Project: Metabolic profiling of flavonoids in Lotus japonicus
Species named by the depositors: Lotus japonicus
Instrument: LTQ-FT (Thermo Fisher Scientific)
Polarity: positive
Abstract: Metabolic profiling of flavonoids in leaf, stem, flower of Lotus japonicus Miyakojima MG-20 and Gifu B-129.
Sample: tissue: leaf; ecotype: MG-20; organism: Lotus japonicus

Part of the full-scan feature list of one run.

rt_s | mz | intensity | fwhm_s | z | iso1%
1192 | 537.2400 | 1.6e4 | 18 | - | -
1193 | 868.3938 | 4.6e4 | 26 | - | -
1193 | 250.2106 | 4.6e4 | 16 | - | -
1193 | 682.7347 | 2.1e4 | 11 | - | -
1193 | 259.6165 | 1.6e4 | 19 | - | -
1193 | 416.6275 | 5.8e4 | 25 | - | -
1194 | 420.6246 | 7.0e4 | 26 | 2 | 42
1194 | 572.1336 | 3.1e4 | 13 | - | -
1194 | 275.0902 | 1.7e4 | 9 | - | -
1195 | 279.0876 | 5.2e4 | 6 | - | -
1195 | 250.2105 | 4.8e4 | 5 | - | -
1195 | 291.0709 | 2.2e4 | 5 | - | -
1195 | 378.0310 | 2.1e4 | 19 | - | -
1195 | 609.2691 | 1.8e4 | 13 | - | -
1196 | 603.1747 | 2.6e4 | 11 | - | -
1196 | 816.9897 | 2.3e4 | 11 | - | -
1196 | 939.9767 | 2.1e4 | 11 | 2 | 83
1196 | 287.0738 | 1.8e4 | 8 | - | -
1197 | 814.9929 | 2.5e4 | 15 | - | -
1197 | 376.0339 | 2.0e4 | 57 | - | -
1197 | 260.1100 | 1.9e4 | 8 | - | -
1198 | 368.0334 | 3.1e4 | 10 | - | -
1198 | 272.1924 | 3.0e4 | 13 | - | -
1199 | 252.2180 | 9.5e4 | 7 | 1 | 15
1199 | 295.2684 | 6.8e4 | 8 | - | -
1199 | 355.1515 | 4.8e4 | 10 | 1 | 17
1199 | 354.0524 | 1.7e4 | 12 | - | -
1204 | 272.1923 | 3.4e4 | 5 | - | -
1206 | 250.2104 | 3.9e4 | 16 | - | -
1208 | 295.2684 | 7.2e4 | 5 | - | -
1213 | 295.2684 | 7.2e4 | 15 | - | -
1214 | 294.2611 | 2.4e4 | 34 | - | -
1217 | 252.2179 | 9.5e4 | 17 | - | -
1217 | 322.2965 | 1.7e4 | 66 | - | -
1219 | 384.1165 | 6.2e4 | 11 | 1 | 13
1221 | 272.1924 | 3.8e4 | 17 | - | -
1223 | 252.2179 | 1.0e5 | 75 | 1 | 14
1227 | 272.1923 | 3.9e4 | 7 | - | -
1227 | 250.2103 | 3.8e4 | 7 | - | -
1227 | 267.2370 | 2.7e4 | 36 | - | -
